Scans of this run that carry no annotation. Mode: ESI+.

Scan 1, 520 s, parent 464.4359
447.4023	100
448.4053	35
195.1229	29
133.0846	21
177.1110	9
449.4066	7
341.3403	7
283.2604	6
183.2108	5
197.2252	4
240.1555	3
381.3013	3
163.1056	3
255.2722	3

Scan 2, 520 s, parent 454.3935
436.3786	100
454.3922	56
437.3848	41
438.3829	11
107.0833	11
179.1060	10
127.1145	7
452.4808	7
192.1406	7
185.1669	7
162.0914	6
122.0589	6
171.1015	6
113.0511	6

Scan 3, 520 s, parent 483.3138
483.3068	100
141.1147	13
480.3927	11
231.1374	9
183.0920	8
142.1151	8
230.1680	8
112.0891	7
287.1819	7
407.7860	7
124.9825	7
126.1054	7
167.1169	7
237.0790	7

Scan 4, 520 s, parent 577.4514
577.4441	100
569.4360	46
568.9353	19
569.9348	19
173.1551	14
231.1939	14
571.9077	11
233.1733	9
571.3979	9
572.4164	8
272.1956	7
319.1862	7
337.1087	7
456.3394	7

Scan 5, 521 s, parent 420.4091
403.3768	100
151.0960	84
404.3816	42
133.0842	36
121.1037	10
253.2913	9
107.0689	8
149.0229	8
405.3843	8
342.3377	7
152.0997	7
341.3482	7
195.1226	7
197.2285	7

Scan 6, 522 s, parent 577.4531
577.4453	100
568.9333	60
569.4322	37
173.1530	22
571.4091	19
115.1111	16
571.9102	11
269.7171	9
569.9365	8
117.0889	7
570.9374	7
299.2440	6
231.1965	6
570.4368	6

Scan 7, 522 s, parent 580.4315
580.4267	100
577.9471	85
577.4457	82
578.4484	53
569.4348	47
568.9297	41
571.4097	30
569.9358	23
173.1537	22
115.1105	15
289.2367	14
571.9184	13
117.0895	12
214.1524	12

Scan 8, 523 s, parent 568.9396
568.9348	100
173.1531	71
298.7384	39
231.1915	38
289.2312	34
115.1124	33
269.7161	24
233.1730	22
272.1973	20
347.2745	20
243.1757	19
299.2424	19
315.1518	18
270.2212	17

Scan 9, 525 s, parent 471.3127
471.3106	100
149.0611	10
253.2224	10
244.9286	10
337.2028	10
107.0854	9
120.0897	9
123.1134	9
152.0768	8
187.1419	8
270.2014	8
365.1438	8
271.1960	8
129.0633	7

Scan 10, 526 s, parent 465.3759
465.3696	100
463.3520	26
163.0699	22
149.0594	20
283.2638	18
269.2484	14
150.0598	10
381.3013	9
141.1157	8
209.0379	8
216.0296	8
413.1479	8
105.0325	7
236.2164	7

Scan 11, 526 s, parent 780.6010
780.5900	100
365.1366	67
337.1050	56
465.3680	37
173.1536	25
466.3797	23
366.1346	22
115.1101	17
777.5912	17
467.3832	15
778.6386	15
117.0901	14
291.2167	13
776.6340	13

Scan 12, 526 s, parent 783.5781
365.1353	100
780.5922	96
783.5688	73
781.5900	70
781.0943	63
366.1375	42
471.3035	40
337.1033	29
173.1540	16
233.1770	14
117.0905	13
466.3815	12
472.3134	12
407.3707	11

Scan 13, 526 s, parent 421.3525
217.1590	100
149.0229	39
325.2499	29
218.1597	25
403.3426	25
191.1792	20
159.1120	19
311.2375	18
175.1489	16
337.1021	15
111.0788	14
404.3348	13
121.0983	13
365.1400	13

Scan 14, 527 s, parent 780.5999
780.5897	100
365.1354	80
173.1556	25
115.1119	22
366.1342	17
337.1058	15
338.1043	15
471.3124	15
117.0893	14
289.2378	11
778.6055	11
773.5999	10
775.5670	10
466.3607	10

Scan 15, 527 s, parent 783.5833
365.1342	100
780.5898	70
781.0952	57
781.5914	46
337.1027	18
471.3085	13
173.1544	13
175.1323	12
366.1382	11
295.2236	8
117.0916	7
486.3404	7
115.1124	7
118.0957	6

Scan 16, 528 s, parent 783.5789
365.1371	100
781.0937	92
783.5712	79
780.5859	68
781.5891	63
471.3070	46
366.1382	35
337.1036	35
472.3069	22
231.1969	20
173.1538	19
117.0906	12
338.1085	11
772.0766	8

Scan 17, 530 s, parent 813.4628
365.1359	100
471.3076	65
366.1393	31
472.3124	16
217.1821	4
367.1427	4
145.1201	3
473.3139	3
811.5524	3
365.1941	2
95.9467	2
810.6935	2
147.1086	2
810.5998	2

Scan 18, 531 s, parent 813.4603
365.1375	100
471.3047	54
366.1379	29
145.1216	23
289.2328	22
473.3115	22
472.3441	21
337.1087	18
290.2433	15
810.5748	14
217.1788	13
591.3985	13
163.0779	12
793.6502	12

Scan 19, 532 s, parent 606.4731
606.4664	100
597.9606	44
598.4588	35
601.4282	18
600.9217	16
117.0917	16
600.4385	15
366.1367	14
604.4526	13
269.7127	11
599.4565	11
603.3564	11
423.3525	10
604.5443	10

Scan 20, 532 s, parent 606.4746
597.9474	100
598.4521	56
173.1541	33
423.3634	30
600.4293	26
598.9551	23
272.1904	21
365.1372	19
115.1111	18
117.0895	16
604.5128	16
328.2554	16
600.9318	15
175.1348	14

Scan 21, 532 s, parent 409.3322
409.3273	100
251.0472	13
195.1220	11
139.1144	9
177.0938	8
159.1130	8
171.1172	8
135.1144	8
283.2698	8
348.1830	8
177.1255	7
206.9848	7
395.2835	7
133.0973	7

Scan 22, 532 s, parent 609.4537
423.3607	100
609.4457	72
606.9683	50
606.4662	46
424.3627	43
607.4729	38
597.9553	28
598.4616	17
231.1957	16
598.9468	14
117.0882	10
577.4866	9
173.1515	9
259.2021	9

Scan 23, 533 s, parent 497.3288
497.3236	100
105.0356	3
365.1402	2
165.0797	2
487.7952	2
199.1280	2
235.8225	2
385.3643	2
200.0916	2
495.3869	2
175.0087	2
189.0181	2
417.1347	2
150.0606	2

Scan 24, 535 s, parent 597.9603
597.9547	100
173.1533	56
298.7407	44
317.1703	41
117.0931	37
231.1952	37
269.7146	36
174.1564	30
233.1764	28
175.1285	28
141.1117	25
291.2133	23
270.2250	22
115.1112	22

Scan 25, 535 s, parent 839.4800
365.1363	100
497.3227	80
366.1373	31
498.3278	28
789.6794	7
319.3178	7
451.3497	7
611.5573	7
264.1855	6
837.0142	6
367.1489	6
187.1529	6
234.2009	6
590.8325	6

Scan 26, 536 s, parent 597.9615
597.9540	100
173.1524	54
231.1964	44
269.7190	43
317.1777	28
298.7403	21
327.7535	19
137.0932	19
345.2072	19
289.2366	16
214.1519	16
277.1870	16
173.1181	15
234.1766	14

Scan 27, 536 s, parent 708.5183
365.1357	100
663.4543	67
383.1385	45
439.2021	34
495.2659	27
327.0768	19
366.1384	18
607.4004	17
664.4542	14
496.2681	14
367.1386	11
665.4551	11
307.1140	11
251.0469	9

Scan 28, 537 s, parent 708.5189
365.1355	100
663.4503	54
708.5144	36
439.1994	35
383.1408	33
495.2617	24
327.0749	22
664.4514	20
384.1455	17
366.1377	16
440.2060	14
496.2648	11
607.3832	11
307.1073	9

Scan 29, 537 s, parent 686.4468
665.4160	100
441.2062	90
328.0872	85
665.4525	79
666.4615	71
384.1515	67
135.0867	65
151.0879	60
137.1048	58
517.3882	56
667.4671	56
111.0998	52
665.3603	52
669.6345	50

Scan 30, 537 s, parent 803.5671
141.1130	100
803.5615	57
733.5072	17
112.0860	16
551.3286	16
496.2719	14
495.2717	12
734.5029	12
383.1472	11
365.1367	11
735.5332	10
439.2077	10
552.3224	9
142.1151	8

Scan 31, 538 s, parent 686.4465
243.1644	100
666.4622	91
665.4557	87
440.2086	70
684.4962	68
683.5509	64
329.0853	60
337.2359	57
667.4636	55
115.1176	53
219.1212	53
255.2358	53
357.2498	53
669.5778	53

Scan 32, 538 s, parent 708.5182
365.1365	100
663.4516	58
439.2031	53
708.5137	49
383.1399	46
664.4550	29
495.2653	27
366.1355	22
327.0756	22
384.1432	18
496.2676	16
251.0430	14
367.1349	13
440.2099	12

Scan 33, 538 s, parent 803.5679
141.1134	100
112.0867	32
495.2670	29
733.4986	24
439.2035	18
365.1328	16
734.5132	16
551.3339	15
123.1157	15
98.0708	14
801.5584	14
496.2650	13
142.1087	12
465.3741	10

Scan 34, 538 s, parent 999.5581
337.1049	100
685.4359	23
338.1078	18
686.4278	7
339.1075	6
496.2814	6
409.1124	5
360.0213	4
327.0856	4
323.8570	4
337.0004	4
999.5505	4
145.0848	4
184.8992	4

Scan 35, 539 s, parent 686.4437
686.4366	100
665.4550	26
666.4695	18
683.2043	8
328.0836	8
683.4803	8
383.3686	7
342.2534	6
542.0896	6
611.9163	6
150.0996	6
280.8221	6
322.9203	6
349.2561	6

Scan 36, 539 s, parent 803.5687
141.1130	100
803.5602	66
495.2624	37
733.5027	29
112.0869	26
439.2050	21
142.1139	19
734.5098	18
551.3355	15
801.5448	10
237.0394	9
323.0024	9
800.5344	9
111.1124	8

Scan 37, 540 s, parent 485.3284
485.3234	100
141.1121	10
425.3295	5
133.1042	4
441.3046	4
112.1102	4
468.3894	4
123.9401	3
307.2677	3
367.1226	3
465.3727	3
211.1724	3
111.1229	3
193.1217	3

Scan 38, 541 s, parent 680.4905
663.4515	100
439.2022	62
365.1361	48
383.1401	45
664.4540	45
327.0778	28
337.1052	27
495.2655	23
366.1389	13
440.2043	12
665.4596	10
251.0458	10
384.1448	9
496.2645	9

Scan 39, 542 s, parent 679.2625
365.1349	100
663.4547	98
383.1407	60
439.2028	56
337.1043	49
664.4551	47
327.0760	33
495.2675	22
440.2070	18
338.1062	14
665.4581	13
384.1395	11
366.1405	10
496.2659	10

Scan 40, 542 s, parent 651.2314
337.1034	100
338.1063	36
573.4395	13
647.4758	11
649.5161	10
648.4429	9
336.9598	9
174.1189	8
574.4453	8
161.1310	8
314.1619	8
529.4041	8
616.5931	8
207.1679	7

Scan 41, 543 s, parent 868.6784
405.3206	100
133.0847	78
115.1121	70
255.2306	68
173.1526	63
429.2822	63
231.1980	60
233.1832	60
365.1428	52
866.0852	47
117.0913	45
166.1237	45
303.2136	45
115.0750	43

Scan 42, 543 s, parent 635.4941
635.4852	100
626.9797	21
617.4463	11
117.0888	9
393.3608	9
632.4376	8
627.4832	8
629.9594	8
231.1992	7
233.1752	7
365.1344	7
283.2614	7
429.2714	7
299.2464	6

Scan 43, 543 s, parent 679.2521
365.1349	100
337.1041	67
663.4558	55
439.1992	34
327.0774	33
495.2636	32
366.1396	30
383.1418	29
664.4590	20
367.1423	17
384.1440	11
440.2097	9
608.3852	9
665.4504	8

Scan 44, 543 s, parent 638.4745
635.9916	100
638.4675	98
635.4896	73
627.4775	47
636.4916	44
626.9767	26
115.1118	18
173.1520	18
311.2261	16
628.4604	14
321.2646	14
629.4581	14
231.1933	13
635.4169	13

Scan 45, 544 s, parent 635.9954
635.9886	100
626.9734	51
627.4737	20
173.1518	18
627.9788	16
629.4506	14
269.7184	11
117.0907	8
115.1078	6
233.1754	5
633.5813	5
175.1322	5
327.7593	5
347.2787	5

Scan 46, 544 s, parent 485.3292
485.3226	100
141.1143	22
467.4081	8
483.4065	7
353.8870	7
112.0887	6
113.0915	6
110.0753	6
285.8496	6
442.2926	6
172.1307	6
189.1743	5
406.2103	5
217.1948	5

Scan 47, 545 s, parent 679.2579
365.1362	100
337.1050	54
663.4512	21
366.1396	20
383.1454	17
338.1079	14
439.2034	13
327.0777	8
665.4489	7
664.4547	7
367.1459	6
495.2654	6
141.1132	6
384.1429	5

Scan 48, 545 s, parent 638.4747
635.9883	100
635.4885	99
638.4680	77
636.4936	52
626.9762	21
629.4505	21
627.4791	15
173.1534	12
115.1126	11
231.1954	8
233.1730	7
117.0909	7
289.2361	6
298.7413	6

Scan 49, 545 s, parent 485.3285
485.3269	100
141.1144	31
175.0161	8
399.3028	7
217.1861	6
315.1787	6
205.9422	6
355.3174	6
143.0706	6
155.1155	6
178.0027	6
201.1706	6
249.1608	6
449.4218	6

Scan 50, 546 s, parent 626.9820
626.9750	100
173.1534	57
231.1930	35
115.1110	29
356.7835	25
269.7191	25
625.4549	23
624.7921	23
214.1532	22
327.7664	22
298.7397	21
624.5060	20
117.0912	19
233.1737	19

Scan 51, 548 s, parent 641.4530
638.4683	100
637.9664	96
638.9695	87
641.4467	30
639.4711	30
173.1542	16
629.9516	13
629.4539	8
115.1135	6
272.1953	6
117.0905	6
301.7206	5
231.1981	5
411.3615	5

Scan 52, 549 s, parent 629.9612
627.4789	100
173.1530	53
626.9767	43
231.1935	34
629.9622	30
281.2484	27
627.9724	26
298.7406	25
115.1118	23
283.2582	23
269.7164	23
233.1751	21
273.1992	19
117.0883	18

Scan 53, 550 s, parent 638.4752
638.4672	100
635.4887	99
635.9902	77
636.4922	61
173.1524	27
626.9748	22
627.4774	22
629.4537	11
269.7213	10
231.1950	10
298.7415	10
115.1122	8
627.9819	7
289.2335	7

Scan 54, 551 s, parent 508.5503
508.5435	100
269.2498	19
256.2605	19
309.2747	16
163.0761	12
310.2786	12
207.1025	12
284.2931	10
123.1157	9
312.3284	9
506.4389	8
299.2552	8
91.0518	7
108.0899	7

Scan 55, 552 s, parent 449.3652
449.3612	100
365.1348	12
366.1393	9
149.0211	7
310.2826	6
447.3763	6
211.1103	5
318.1925	5
129.9958	5
236.9445	5
433.2187	4
151.1001	4
313.2075	4
321.3250	4

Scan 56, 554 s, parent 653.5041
337.1028	100
338.1063	32
653.5129	27
365.1472	14
650.4528	12
411.3680	12
139.1107	11
651.5502	10
651.4893	9
335.3873	9
375.1978	9
90.9760	8
103.0198	8
333.1841	8

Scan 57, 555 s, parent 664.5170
664.5104	100
269.2424	17
656.0015	11
173.1520	9
662.4784	9
656.4982	9
117.0909	6
658.4831	6
115.1091	5
656.9985	5
241.1903	4
365.1327	4
562.0381	4
650.7975	4

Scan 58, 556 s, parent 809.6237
809.6145	100
365.1361	56
283.2655	42
117.0934	19
231.1944	18
174.1545	16
173.1523	16
232.1968	15
500.3518	14
284.2677	14
407.2926	14
639.4392	12
337.9520	12
215.1627	11

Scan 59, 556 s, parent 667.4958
665.0085	100
667.4887	82
664.5068	75
665.5131	44
655.9937	24
656.4979	16
115.1121	11
657.0010	10
173.1516	10
298.7382	10
231.1978	10
643.4479	10
665.4172	9
310.7210	9

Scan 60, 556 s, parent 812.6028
810.1170	100
812.5941	81
809.6117	73
365.1353	48
810.6150	44
809.6765	24
117.0912	22
337.1086	21
173.1525	20
283.2619	19
115.1127	19
366.1375	19
801.0848	18
233.1778	16

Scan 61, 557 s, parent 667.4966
664.5093	100
665.0101	94
665.5127	58
656.4990	23
655.9985	17
173.1530	16
117.0919	11
330.2304	10
233.1756	9
656.9975	9
658.4828	9
445.3064	7
309.2296	6
115.1110	5

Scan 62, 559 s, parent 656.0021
655.9946	100
653.5301	37
173.1513	25
115.1106	17
231.1962	16
337.1001	15
269.7161	14
175.1306	13
283.2599	12
272.2003	11
472.8832	11
338.1078	11
347.2833	11
401.2309	11

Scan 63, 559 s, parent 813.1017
499.3397	100
810.1156	81
810.6161	68
337.1048	60
813.0951	57
500.3443	45
809.6136	45
365.1340	45
811.1191	33
338.1072	19
115.1109	15
173.1534	15
501.3426	12
366.1442	9

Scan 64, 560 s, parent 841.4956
365.1367	100
499.3365	64
366.1383	35
500.3382	20
337.1089	11
313.7286	10
525.3871	10
543.2895	9
355.7370	9
587.3791	9
829.5528	9
838.6658	9
525.3371	8
559.2746	8

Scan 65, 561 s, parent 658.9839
656.5002	100
655.9961	67
173.1532	61
231.1960	36
117.0919	29
301.2173	26
290.2421	26
115.1107	24
657.0041	24
298.7369	21
657.4798	20
301.7245	19
270.2200	19
289.2432	19

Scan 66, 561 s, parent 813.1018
810.1151	100
809.6131	84
810.6156	64
813.0922	60
811.1187	32
499.3412	26
117.0906	17
337.1047	17
115.1121	16
173.1540	16
283.2601	11
233.1783	10
159.1415	10
174.1556	10

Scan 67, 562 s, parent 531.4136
531.4066	100
345.2073	56
105.0003	49
273.1902	42
291.1958	33
169.1909	15
123.0114	13
346.2130	13
274.1902	12
292.2017	12
529.3654	10
136.1194	8
347.2053	8
119.0137	7

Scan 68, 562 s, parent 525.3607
525.3539	100
522.5696	8
523.5594	7
325.2398	6
249.1605	5
303.9584	5
178.1246	5
253.2492	5
269.2611	5
284.1808	5
522.4397	5
129.0634	4
239.2425	4
283.2297	4

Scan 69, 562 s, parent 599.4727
411.3610	100
412.3615	29
296.1931	10
107.0535	8
295.1897	8
195.1028	7
371.2318	7
317.1702	7
267.2332	6
157.0854	6
272.2057	6
413.3659	6
251.2394	5
279.2356	5

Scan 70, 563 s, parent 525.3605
525.3531	100
270.2419	9
523.5709	9
522.5618	9
177.1096	8
281.2454	7
325.3151	7
237.8115	6
402.8185	6
128.0759	6
292.8403	6
218.9269	5
141.0890	5
480.3934	5

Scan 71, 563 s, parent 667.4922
173.1528	100
115.1113	77
231.1942	76
243.1763	71
667.4881	69
214.1553	59
664.5070	54
233.1734	53
665.0062	38
272.1944	38
117.0907	37
289.2374	37
185.1325	35
175.1337	28

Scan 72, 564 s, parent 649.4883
337.1050	100
338.1087	19
649.4808	18
291.2161	7
647.4831	5
647.5446	5
336.0392	5
646.4903	5
109.1010	4
117.0933	4
632.9743	4
337.0417	4
619.4848	4
111.0809	4

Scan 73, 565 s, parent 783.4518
337.1055	100
338.1074	27
244.1701	18
781.6871	11
470.3180	10
191.1620	10
235.1908	9
293.2249	9
336.7723	9
668.5439	9
251.1386	9
531.5120	9
616.3757	9
663.3920	8

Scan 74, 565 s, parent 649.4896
337.1054	100
649.4872	34
338.1089	21
233.1765	12
646.9968	9
647.4777	8
646.5454	8
646.4724	8
255.2263	7
115.0749	6
322.2166	6
173.1578	6
203.1748	6
252.0690	6

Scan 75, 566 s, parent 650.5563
337.1041	100
650.5486	18
379.2390	17
338.1086	13
141.1151	11
648.9608	11
339.1167	9
173.1521	9
361.2335	9
115.1171	8
244.1608	8
271.1504	8
214.1489	7
641.9558	7

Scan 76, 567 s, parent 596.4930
295.1909	100
296.1967	63
183.1024	51
213.1118	40
195.0988	22
277.1818	18
125.0909	15
293.1723	15
107.0854	15
297.2479	14
298.2481	14
133.1007	13
139.1167	12
323.2220	11

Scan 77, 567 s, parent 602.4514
317.1695	100
318.1719	15
600.4332	15
149.1364	12
133.0897	11
289.1432	11
319.1835	11
599.9603	10
600.8828	9
180.1151	9
233.1917	9
260.2348	9
403.2816	9
598.7856	9

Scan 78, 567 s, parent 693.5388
693.5304	100
255.2294	18
685.0140	18
173.1512	16
685.5137	15
690.6047	15
117.0894	14
692.0229	11
107.9721	10
143.0966	10
251.1796	10
411.2267	10
126.0966	10
141.1266	10

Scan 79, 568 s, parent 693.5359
693.5309	100
173.1506	14
691.5079	13
115.1140	10
690.5436	10
255.2331	9
309.2704	8
532.9158	8
381.0970	7
617.4426	7
305.2112	6
328.2626	6
417.2770	6
528.8384	6

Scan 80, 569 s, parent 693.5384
691.5151	100
115.1087	89
685.0247	81
173.1514	75
685.5117	69
687.5077	60
233.1712	55
117.0915	47
175.1358	47
231.1913	47
232.2060	47
255.2303	43
407.2989	40
689.5391	39

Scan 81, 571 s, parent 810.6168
810.6151	100
173.1551	39
117.0913	36
283.2634	26
808.6837	25
115.1132	21
806.6711	20
115.0766	12
231.1967	11
801.0890	9
284.2663	9
801.5925	8
365.1436	8
307.2469	8

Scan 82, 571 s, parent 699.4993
696.5092	100
696.0088	75
697.0110	54
697.5151	21
173.1533	8
687.4946	8
231.1943	7
485.3339	6
115.1128	6
687.9959	5
371.2393	5
214.1562	4
695.9218	4
695.5270	4

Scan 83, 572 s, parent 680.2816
365.1356	100
337.1047	83
366.1395	21
338.1075	13
367.1420	11
663.4559	6
678.5125	6
339.1088	6
664.4480	5
678.4315	5
205.8023	5
231.1969	4
247.1841	4
326.6867	4

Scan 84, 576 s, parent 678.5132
365.1361	100
337.1042	48
366.1410	19
338.1070	9
678.5044	7
367.1434	4
675.5818	4
339.1021	4
283.2598	3
309.2798	3
173.1533	3
663.4546	3
675.5210	3
117.0953	3

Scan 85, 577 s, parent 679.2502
365.1346	100
337.1057	49
366.1383	27
338.1073	26
173.1499	8
233.1767	8
676.6133	7
440.2083	7
663.4639	7
383.1451	6
664.4705	6
367.1431	5
487.3173	5
677.5666	5

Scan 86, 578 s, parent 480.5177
480.5148	100
141.1136	50
465.3788	10
436.3765	9
240.1561	8
463.3571	8
226.9528	7
267.1447	7
112.0873	6
214.2160	6
284.2884	6
256.2622	6
271.2194	6
386.8925	6

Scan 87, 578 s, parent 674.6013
365.1350	100
337.1016	65
307.2640	33
283.2610	16
672.5013	14
269.2462	12
674.5983	12
323.2511	11
672.5546	11
383.3299	9
640.5494	9
123.1189	8
211.1509	8
105.0724	8

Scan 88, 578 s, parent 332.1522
149.0594	100
105.0331	23
150.0614	20
247.1435	6
107.9722	5
149.0152	5
151.0733	5
151.1037	4

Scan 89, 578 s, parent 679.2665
365.1353	100
337.1030	56
366.1389	28
338.1081	17
283.2639	7
367.1360	7
339.1132	6
121.1050	5
676.0328	4
677.5502	3
607.3965	3
676.5604	3
676.5251	3
107.9680	3

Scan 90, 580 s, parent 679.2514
365.1355	100
337.1042	58
366.1389	35
338.1080	11
383.1394	8
677.5493	7
308.2692	6
677.5980	6
284.2650	6
283.2615	6
269.2468	5
271.2130	5
337.8867	5
663.4742	5

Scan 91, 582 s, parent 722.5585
722.5521	100
720.6324	19
283.2627	16
173.1531	10
233.1767	9
714.0327	9
720.2090	7
719.6253	7
719.8615	6
117.0885	4
718.6049	4
284.2666	4
327.7588	4
269.7204	4

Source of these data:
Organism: Homo sapiens
Mass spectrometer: maXis
Sample: material: skin swab
Dataset: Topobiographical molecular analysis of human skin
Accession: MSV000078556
